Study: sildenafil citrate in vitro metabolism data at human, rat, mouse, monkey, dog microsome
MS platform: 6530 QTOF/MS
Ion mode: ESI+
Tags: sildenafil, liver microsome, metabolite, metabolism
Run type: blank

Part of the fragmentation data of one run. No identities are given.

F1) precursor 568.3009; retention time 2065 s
100.049 <1.00> | 101.049 <0.05> | 116.878 <0.06> | 132.057 <0.05> | 158.997 <0.06> |
160.866 <0.09> | 162.866 <0.05> | 188.864 <0.04> | 200.900 <0.05> | 213.038 <0.04> |
214.924 <0.05> | 216.910 <0.09> | 228.930 <0.05> | 238.810 <0.05> | 246.855 <0.04> |
252.857 <0.07> | 311.298 <0.06> | 325.128 <0.17>

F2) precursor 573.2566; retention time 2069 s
102.092 <0.03> | 158.975 <0.02> | 162.861 <0.02> | 190.897 <0.02> | 207.857 <0.02> |
238.815 <0.03> | 240.802 <0.02> | 252.863 <0.03> | 253.106 <0.03> | 271.119 <0.04> |
272.116 <0.02> | 325.129 <0.02> | 343.137 <0.37> | 344.139 <0.04> | 485.210 <0.02> |
501.233 <0.17> | 502.237 <0.03> | 573.256 <1.00>

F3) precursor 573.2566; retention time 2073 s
100.045 <0.01> | 102.090 <0.03> | 134.885 <0.01> | 160.865 <0.02> | 188.857 <0.01> |
216.905 <0.02> | 250.864 <0.02> | 253.106 <0.03> | 271.115 <0.03> | 280.796 <0.01> |
325.124 <0.05> | 343.139 <0.29> | 344.144 <0.03> | 413.172 <0.01> | 485.203 <0.02> |
501.231 <0.15> | 502.235 <0.05> | 573.255 <1.00>

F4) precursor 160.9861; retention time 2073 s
100.958 <1.00> | 101.015 <0.04> | 101.955 <0.07> | 102.932 <0.23> | 108.075 <0.34> |
111.034 <0.20>

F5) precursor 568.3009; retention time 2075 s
100.048 <1.00> | 101.053 <0.05> | 102.064 <0.06> | 144.961 <0.05> | 160.873 <0.09> |
162.861 <0.05> | 172.920 <0.05> | 180.183 <0.05> | 190.855 <0.06> | 248.863 <0.09> |
250.856 <0.04> | 254.862 <0.07> | 290.840 <0.06> | 307.860 <0.06> | 324.794 <0.07> |
325.123 <0.06> | 326.787 <0.05> | 327.796 <0.06>

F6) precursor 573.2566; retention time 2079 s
100.048 <0.02> | 160.871 <0.02> | 190.858 <0.01> | 216.914 <0.02> | 236.807 <0.02> |
238.810 <0.03> | 250.863 <0.03> | 252.861 <0.02> | 254.114 <0.01> | 271.119 <0.03> |
325.137 <0.03> | 343.139 <0.31> | 344.144 <0.04> | 413.174 <0.02> | 485.198 <0.02> |
501.233 <0.13> | 502.238 <0.06> | 573.256 <1.00>

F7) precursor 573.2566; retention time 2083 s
102.093 <0.03> | 123.079 <0.02> | 170.995 <0.02> | 192.809 <0.01> | 236.815 <0.03> |
238.812 <0.02> | 250.862 <0.03> | 252.862 <0.03> | 253.105 <0.02> | 271.116 <0.06> |
325.126 <0.04> | 326.792 <0.01> | 343.139 <0.32> | 344.142 <0.06> | 485.200 <0.02> |
501.235 <0.16> | 502.234 <0.05> | 573.257 <1.00>

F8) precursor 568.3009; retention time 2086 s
100.049 <1.00> | 101.054 <0.17> | 127.001 <0.06> | 143.069 <0.07> | 162.987 <0.06> |
174.922 <0.07> | 188.877 <0.08> | 190.861 <0.07> | 199.130 <0.07> | 207.012 <0.07> |
216.912 <0.11> | 217.093 <0.08> | 218.910 <0.08> | 238.807 <0.06> | 250.857 <0.18> |
275.196 <0.06> | 290.851 <0.10> | 292.843 <0.19>

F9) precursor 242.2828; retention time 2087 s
100.112 <1.00> | 100.958 <0.58> | 101.116 <0.05> | 101.965 <0.05> | 102.091 <0.16> |
102.933 <0.15> | 114.970 <0.09> | 115.963 <0.10> | 116.957 <0.06> | 128.145 <0.05> |
142.158 <0.24>

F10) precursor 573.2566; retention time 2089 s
118.873 <0.01> | 160.868 <0.02> | 162.863 <0.02> | 216.913 <0.02> | 236.810 <0.02> |
238.811 <0.02> | 250.864 <0.02> | 252.858 <0.02> | 271.119 <0.04> | 298.306 <0.01> |
325.128 <0.02> | 343.137 <0.29> | 344.138 <0.05> | 413.187 <0.01> | 485.199 <0.02> |
501.232 <0.11> | 502.232 <0.05> | 573.255 <1.00>

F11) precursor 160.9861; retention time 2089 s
100.937 <1.00> | 100.956 <0.81> | 112.845 <0.07> | 117.049 <0.21> | 128.064 <0.31> |
130.066 <0.06> | 134.102 <0.23> | 151.863 <0.05>

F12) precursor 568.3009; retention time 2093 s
100.048 <1.00> | 101.051 <0.18> | 160.876 <0.07> | 164.864 <0.12> | 190.864 <0.10> |
204.861 <0.07> | 214.912 <0.09> | 215.095 <0.09> | 216.914 <0.07> | 222.793 <0.07> |
238.807 <0.14> | 252.864 <0.15> | 256.285 <0.07> | 256.901 <0.07> | 290.840 <0.09> |
326.784 <0.09> | 333.725 <0.10> | 451.164 <0.07>

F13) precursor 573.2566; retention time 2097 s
105.072 <0.02> | 118.875 <0.02> | 160.868 <0.02> | 205.862 <0.02> | 236.813 <0.01> |
240.809 <0.02> | 250.863 <0.02> | 252.859 <0.02> | 253.106 <0.03> | 271.116 <0.05> |
325.125 <0.04> | 326.790 <0.01> | 343.138 <0.28> | 344.142 <0.09> | 429.206 <0.01> |
501.234 <0.18> | 502.238 <0.04> | 573.256 <1.00>

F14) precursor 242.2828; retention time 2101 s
100.113 <1.00> | 100.958 <0.49> | 101.114 <0.16> | 101.963 <0.06> | 102.092 <0.06> |
102.934 <0.09> | 115.965 <0.07> | 116.965 <0.05> | 142.161 <0.20>

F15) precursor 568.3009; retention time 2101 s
100.048 <1.00> | 101.050 <0.07> | 107.046 <0.04> | 118.874 <0.06> | 122.869 <0.05> |
143.071 <0.08> | 160.865 <0.08> | 170.994 <0.07> | 180.873 <0.06> | 185.014 <0.05> |
190.895 <0.06> | 216.915 <0.07> | 226.182 <0.05> | 246.854 <0.07> | 248.852 <0.08> |
252.865 <0.06> | 324.792 <0.06> | 328.784 <0.08>

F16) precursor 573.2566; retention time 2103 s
118.873 <0.01> | 190.859 <0.02> | 216.917 <0.01> | 236.815 <0.01> | 250.862 <0.02> |
252.859 <0.02> | 253.107 <0.02> | 269.102 <0.01> | 271.117 <0.04> | 325.126 <0.03> |
326.797 <0.01> | 343.140 <0.22> | 344.146 <0.05> | 429.191 <0.01> | 485.203 <0.03> |
501.235 <0.15> | 502.234 <0.03> | 573.256 <1.00>

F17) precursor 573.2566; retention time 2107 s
160.872 <0.02> | 169.039 <0.01> | 201.014 <0.01> | 216.911 <0.01> | 236.816 <0.01> |
238.804 <0.02> | 240.804 <0.02> | 250.863 <0.02> | 253.112 <0.01> | 271.121 <0.04> |
324.794 <0.02> | 325.125 <0.03> | 343.138 <0.32> | 344.145 <0.05> | 413.180 <0.02> |
501.235 <0.12> | 502.239 <0.04> | 573.258 <1.00>

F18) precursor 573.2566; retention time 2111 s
160.867 <0.02> | 162.866 <0.02> | 216.909 <0.02> | 218.906 <0.02> | 238.812 <0.02> |
250.860 <0.02> | 252.863 <0.03> | 253.108 <0.02> | 271.120 <0.04> | 324.792 <0.02> |
325.130 <0.03> | 343.140 <0.28> | 344.144 <0.06> | 485.206 <0.03> | 486.210 <0.02> |
501.233 <0.13> | 502.233 <0.06> | 573.256 <1.00>

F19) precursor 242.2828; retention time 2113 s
100.113 <1.00> | 100.956 <0.33> | 101.114 <0.13> | 102.093 <0.05> | 102.933 <0.10> |
114.969 <0.06> | 128.143 <0.05> | 130.156 <0.06> | 142.159 <0.18> | 143.164 <0.08>

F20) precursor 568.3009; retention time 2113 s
100.048 <1.00> | 101.053 <0.08> | 116.880 <0.04> | 160.871 <0.06> | 162.864 <0.13> |
188.893 <0.06> | 204.857 <0.05> | 217.912 <0.04> | 225.117 <0.05> | 236.808 <0.09> |
240.067 <0.07> | 240.806 <0.05> | 249.057 <0.04> | 249.123 <0.05> | 252.861 <0.08> |
324.799 <0.09> | 325.118 <0.06> | 326.792 <0.08>

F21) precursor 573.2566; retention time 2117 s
160.871 <0.01> | 188.865 <0.02> | 216.911 <0.01> | 238.813 <0.03> | 250.862 <0.02> |
252.860 <0.01> | 271.117 <0.04> | 290.844 <0.01> | 324.791 <0.02> | 325.129 <0.04> |
326.793 <0.02> | 343.138 <0.27> | 344.135 <0.04> | 485.196 <0.02> | 501.233 <0.13> |
502.238 <0.04> | 573.257 <1.00>

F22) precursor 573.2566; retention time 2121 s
116.877 <0.01> | 190.859 <0.02> | 202.859 <0.01> | 216.909 <0.02> | 224.864 <0.01> |
250.866 <0.02> | 253.106 <0.02> | 271.115 <0.06> | 324.800 <0.02> | 325.121 <0.03> |
326.126 <0.01> | 326.795 <0.02> | 343.138 <0.30> | 344.140 <0.04> | 485.197 <0.02> |
501.232 <0.16> | 502.233 <0.03> | 573.255 <1.00>

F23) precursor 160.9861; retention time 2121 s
100.958 <1.00> | 103.053 <0.32> | 106.065 <0.27> | 108.993 <0.35> | 117.058 <0.21> |
152.825 <0.06>

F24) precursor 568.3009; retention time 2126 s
100.048 <1.00> | 101.055 <0.09> | 143.071 <0.06> | 190.857 <0.06> | 201.038 <0.05> |
204.850 <0.05> | 206.989 <0.07> | 216.914 <0.10> | 228.932 <0.05> | 235.012 <0.07> |
236.815 <0.11> | 238.817 <0.07> | 240.805 <0.06> | 250.863 <0.07> | 252.861 <0.10> |
324.799 <0.08> | 325.124 <0.12> | 328.786 <0.07>

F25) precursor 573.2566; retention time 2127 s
116.874 <0.02> | 162.868 <0.02> | 172.925 <0.02> | 216.912 <0.02> | 218.909 <0.02> |
226.963 <0.01> | 250.861 <0.02> | 252.858 <0.04> | 253.103 <0.03> | 271.119 <0.04> |
325.125 <0.03> | 326.787 <0.02> | 343.137 <0.32> | 344.143 <0.05> | 485.193 <0.02> |
501.234 <0.15> | 502.237 <0.06> | 573.256 <1.00>

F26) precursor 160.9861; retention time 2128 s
100.956 <1.00> | 102.928 <0.15> | 111.028 <0.05> | 112.032 <0.07> | 133.084 <0.27>

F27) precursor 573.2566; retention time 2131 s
116.875 <0.01> | 118.873 <0.02> | 160.867 <0.02> | 187.126 <0.01> | 216.919 <0.02> |
218.913 <0.01> | 253.105 <0.02> | 271.112 <0.05> | 325.128 <0.02> | 343.138 <0.29> |
344.140 <0.05> | 485.196 <0.02> | 501.236 <0.15> | 502.232 <0.04> | 573.255 <1.00>

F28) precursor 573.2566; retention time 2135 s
116.878 <0.01> | 160.866 <0.01> | 215.124 <0.01> | 218.910 <0.01> | 238.813 <0.01> |
250.860 <0.03> | 253.108 <0.02> | 271.115 <0.04> | 325.132 <0.02> | 326.792 <0.01> |
343.137 <0.34> | 344.138 <0.04> | 485.201 <0.03> | 501.231 <0.16> | 502.236 <0.03> |
573.255 <1.00>

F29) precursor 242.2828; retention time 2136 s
100.112 <1.00> | 100.957 <0.31> | 101.115 <0.13> | 102.094 <0.05> | 102.933 <0.04> |
114.971 <0.04> | 142.159 <0.15>

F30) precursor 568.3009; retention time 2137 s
100.048 <1.00> | 101.050 <0.15> | 109.099 <0.06> | 118.872 <0.09> | 125.052 <0.08> |
160.868 <0.20> | 167.037 <0.06> | 184.072 <0.09> | 192.855 <0.07> | 202.863 <0.07> |
227.201 <0.18> | 228.202 <0.07> | 238.811 <0.06> | 248.845 <0.06> | 250.867 <0.16> |
252.862 <0.07> | 254.860 <0.11> | 339.838 <0.06>

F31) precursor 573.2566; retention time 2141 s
118.871 <0.01> | 160.872 <0.02> | 162.863 <0.02> | 188.868 <0.01> | 215.124 <0.02> |
238.806 <0.02> | 240.800 <0.01> | 250.865 <0.03> | 252.864 <0.01> | 271.116 <0.05> |
325.125 <0.03> | 326.783 <0.02> | 343.138 <0.29> | 344.139 <0.06> | 501.232 <0.14> |
502.238 <0.04> | 573.254 <1.00>

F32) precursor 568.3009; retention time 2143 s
100.048 <1.00> | 101.054 <0.11> | 104.103 <0.04> | 118.873 <0.08> | 143.066 <0.04> |
160.869 <0.06> | 162.863 <0.08> | 165.158 <0.05> | 215.127 <0.06> | 227.208 <0.14> |
236.812 <0.04> | 250.862 <0.17> | 254.940 <0.04> | 275.047 <0.06> | 282.798 <0.04> |
324.787 <0.05> | 326.791 <0.07>

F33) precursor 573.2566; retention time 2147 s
160.873 <0.02> | 252.853 <0.02> | 253.102 <0.02> | 271.116 <0.03> | 324.794 <0.02> |
325.123 <0.04> | 326.791 <0.02> | 343.138 <0.39> | 344.144 <0.05> | 485.203 <0.03> |
501.233 <0.13> | 502.234 <0.04> | 573.254 <1.00>

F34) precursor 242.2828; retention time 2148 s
100.112 <1.00> | 100.957 <0.31> | 101.116 <0.06> | 102.932 <0.04> | 114.968 <0.05> |
142.158 <0.14>

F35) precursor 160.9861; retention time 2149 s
100.957 <1.00> | 101.133 <0.06> | 119.087 <0.28> | 120.079 <0.07> | 126.961 <0.47> |
155.132 <0.07>

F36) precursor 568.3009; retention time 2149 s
100.047 <1.00> | 101.056 <0.19> | 160.869 <0.07> | 162.866 <0.05> | 172.919 <0.04> |
238.813 <0.04> | 250.872 <0.09> | 252.864 <0.06> | 290.845 <0.04> | 325.127 <0.05>

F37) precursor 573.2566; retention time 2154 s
102.092 <0.01> | 116.876 <0.01> | 162.864 <0.01> | 198.940 <0.01> | 236.817 <0.02> |
252.857 <0.03> | 253.100 <0.01> | 271.113 <0.05> | 325.128 <0.02> | 326.795 <0.02> |
343.137 <0.31> | 344.140 <0.04> | 457.207 <0.02> | 485.204 <0.03> | 501.237 <0.13> |
502.232 <0.04> | 573.254 <1.00>

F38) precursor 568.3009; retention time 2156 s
100.048 <1.00> | 101.048 <0.12> | 102.092 <0.08> | 148.866 <0.06> | 160.871 <0.15> |
162.860 <0.08> | 173.130 <0.07> | 176.952 <0.07> | 178.885 <0.07> | 184.069 <0.10> |
212.914 <0.10> | 236.815 <0.06> | 240.797 <0.05> | 250.867 <0.12> | 252.857 <0.10> |
289.082 <0.06> | 325.130 <0.10> | 343.139 <0.07>

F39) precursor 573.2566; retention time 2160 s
102.093 <0.02> | 160.867 <0.02> | 236.814 <0.02> | 250.860 <0.04> | 252.864 <0.02> |
253.105 <0.02> | 271.114 <0.05> | 325.129 <0.02> | 326.789 <0.02> | 343.139 <0.33> |
344.140 <0.07> | 501.236 <0.12> | 502.231 <0.04> | 573.256 <1.00>

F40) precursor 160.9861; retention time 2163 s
100.956 <1.00> | 102.934 <0.69> | 107.991 <0.11> | 121.021 <0.08> | 124.963 <0.30>

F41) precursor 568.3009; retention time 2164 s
100.047 <1.00> | 101.051 <0.12> | 112.983 <0.05> | 144.874 <0.08> | 148.955 <0.09> |
160.873 <0.08> | 162.861 <0.07> | 171.969 <0.07> | 212.921 <0.12> | 216.912 <0.14> |
222.875 <0.06> | 238.809 <0.05> | 250.862 <0.15> | 252.861 <0.10> | 284.988 <0.07> |
292.834 <0.06> | 316.822 <0.09> | 328.788 <0.06>

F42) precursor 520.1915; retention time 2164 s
102.091 <0.53> | 111.079 <0.46> | 124.992 <0.35> | 132.874 <0.33> | 158.892 <0.40> |
160.867 <1.00> | 162.861 <0.63> | 178.881 <0.44> | 194.799 <0.50> | 220.071 <0.44> |
232.895 <0.40> | 238.809 <0.92> | 250.863 <0.35> | 252.855 <0.44> | 270.298 <0.44> |
309.269 <0.34> | 310.275 <0.37> | 324.790 <0.35>

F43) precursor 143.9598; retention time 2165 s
100.958 <1.00> | 102.945 <0.18> | 104.930 <0.16> | 106.900 <0.08> | 129.048 <0.15> |
131.062 <0.19>

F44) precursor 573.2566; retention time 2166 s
116.876 <0.02> | 160.868 <0.04> | 172.923 <0.02> | 188.862 <0.02> | 216.913 <0.02> |
238.805 <0.02> | 271.116 <0.05> | 325.124 <0.05> | 343.138 <0.37> | 344.143 <0.05> |
485.214 <0.02> | 501.234 <0.18> | 502.240 <0.05> | 573.255 <1.00>

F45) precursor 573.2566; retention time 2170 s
116.877 <0.02> | 160.873 <0.02> | 162.863 <0.02> | 236.813 <0.01> | 238.809 <0.01> |
250.865 <0.03> | 252.858 <0.02> | 253.107 <0.02> | 254.860 <0.01> | 271.117 <0.04> |
325.129 <0.04> | 326.786 <0.02> | 343.137 <0.32> | 344.141 <0.07> | 413.178 <0.02> |
501.233 <0.15> | 502.239 <0.06> | 573.256 <1.00>

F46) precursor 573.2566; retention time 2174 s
142.912 <0.02> | 160.864 <0.02> | 162.865 <0.02> | 190.809 <0.01> | 227.142 <0.02> |
250.860 <0.02> | 252.857 <0.02> | 253.107 <0.02> | 271.111 <0.06> | 325.125 <0.03> |
343.139 <0.35> | 344.142 <0.07> | 485.201 <0.02> | 501.233 <0.14> | 502.235 <0.05> |
573.255 <1.00>

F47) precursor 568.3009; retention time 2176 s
100.047 <1.00> | 101.052 <0.14> | 136.873 <0.04> | 160.868 <0.08> | 162.864 <0.08> |
188.864 <0.06> | 204.858 <0.06> | 206.891 <0.05> | 216.923 <0.04> | 236.812 <0.04> |
238.815 <0.05> | 250.864 <0.07> | 252.860 <0.09> | 282.798 <0.04> | 290.846 <0.05> |
292.843 <0.09> | 298.305 <0.04> | 326.785 <0.13>

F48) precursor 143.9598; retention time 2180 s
100.956 <1.00> | 101.081 <0.13> | 102.953 <0.11> | 103.017 <0.07> | 103.953 <0.76> |
109.065 <0.11>

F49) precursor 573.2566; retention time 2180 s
116.872 <0.02> | 160.869 <0.01> | 250.869 <0.01> | 252.860 <0.02> | 271.116 <0.04> |
324.794 <0.03> | 325.125 <0.02> | 326.796 <0.01> | 343.138 <0.31> | 344.141 <0.06> |
501.234 <0.12> | 502.234 <0.04> | 573.255 <1.00>

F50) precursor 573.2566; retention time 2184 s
102.088 <0.01> | 162.865 <0.01> | 207.015 <0.01> | 218.907 <0.02> | 238.809 <0.01> |
250.863 <0.03> | 252.860 <0.03> | 253.105 <0.03> | 271.116 <0.04> | 325.128 <0.04> |
326.791 <0.01> | 343.137 <0.26> | 344.141 <0.05> | 485.203 <0.02> | 501.233 <0.13> |
502.233 <0.04> | 503.232 <0.01> | 573.253 <1.00>

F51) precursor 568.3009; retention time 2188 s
100.047 <1.00> | 101.048 <0.17> | 116.880 <0.04> | 143.069 <0.05> | 160.869 <0.06> |
185.001 <0.05> | 216.914 <0.09> | 250.864 <0.04> | 324.796 <0.04> | 326.785 <0.09>

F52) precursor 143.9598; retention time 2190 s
100.955 <1.00> | 101.098 <0.05> | 104.928 <0.17> | 109.012 <0.04> | 110.023 <0.05> |
124.037 <0.04> | 141.056 <0.17>

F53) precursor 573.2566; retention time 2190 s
236.811 <0.02> | 252.859 <0.03> | 253.108 <0.01> | 271.115 <0.03> | 343.138 <0.35> |
344.145 <0.04> | 485.195 <0.02> | 501.234 <0.11> | 502.236 <0.02> | 573.255 <1.00>

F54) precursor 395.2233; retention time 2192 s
100.962 <0.59> | 110.974 <0.16> | 112.990 <0.66> | 114.985 <0.35> | 122.974 <0.27> |
124.989 <0.65> | 126.993 <0.30> | 128.986 <0.24> | 136.990 <0.16> | 139.005 <0.24> |
141.006 <0.09> | 153.014 <0.19> | 156.979 <1.00> | 157.984 <0.12> | 158.978 <0.32> |
170.995 <0.55> | 171.999 <0.13> | 172.992 <0.24>

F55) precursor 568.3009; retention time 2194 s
100.048 <1.00> | 101.050 <0.13> | 252.853 <0.04> | 254.856 <0.04>

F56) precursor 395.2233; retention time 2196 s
100.964 <0.61> | 112.989 <0.56> | 114.985 <0.28> | 115.964 <0.13> | 122.975 <0.28> |
124.989 <0.56> | 126.991 <0.26> | 128.988 <0.17> | 130.976 <0.10> | 139.004 <0.23> |
140.003 <0.11> | 142.965 <0.10> | 153.013 <0.11> | 156.979 <1.00> | 158.978 <0.31> |
170.996 <0.47> | 172.992 <0.21> | 185.009 <0.12>

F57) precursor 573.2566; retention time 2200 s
102.093 <0.01> | 162.863 <0.01> | 170.994 <0.02> | 191.175 <0.01> | 236.807 <0.01> |
250.863 <0.02> | 253.104 <0.01> | 271.125 <0.04> | 278.884 <0.01> | 325.128 <0.02> |
343.138 <0.31> | 344.141 <0.05> | 345.142 <0.01> | 457.209 <0.02> | 485.199 <0.04> |
501.235 <0.12> | 502.235 <0.04> | 573.255 <1.00>

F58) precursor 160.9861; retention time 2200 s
100.141 <1.00> | 100.957 <0.76> | 124.963 <0.54> | 126.605 <0.13> | 127.246 <0.24> |
130.226 <0.13> | 131.697 <0.15> | 143.063 <0.15> | 150.785 <0.11>

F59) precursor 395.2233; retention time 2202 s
100.963 <0.51> | 110.974 <0.17> | 112.989 <0.74> | 114.985 <0.29> | 118.874 <0.21> |
122.975 <0.31> | 124.988 <0.75> | 126.992 <0.38> | 128.985 <0.23> | 136.989 <0.15> |
139.002 <0.33> | 141.006 <0.15> | 153.017 <0.17> | 156.981 <1.00> | 158.977 <0.54> |
170.996 <0.46> | 172.998 <0.21> | 185.008 <0.11>

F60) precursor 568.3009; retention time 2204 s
100.048 <1.00> | 101.049 <0.35> | 102.092 <0.06> | 113.058 <0.09> | 116.875 <0.06> |
125.060 <0.07> | 127.002 <0.05> | 160.864 <0.06> | 164.855 <0.05> | 190.858 <0.11> |
202.867 <0.06> | 216.913 <0.08> | 218.911 <0.05> | 249.840 <0.05> | 250.857 <0.06> |
254.854 <0.09> | 269.125 <0.07> | 326.796 <0.06>
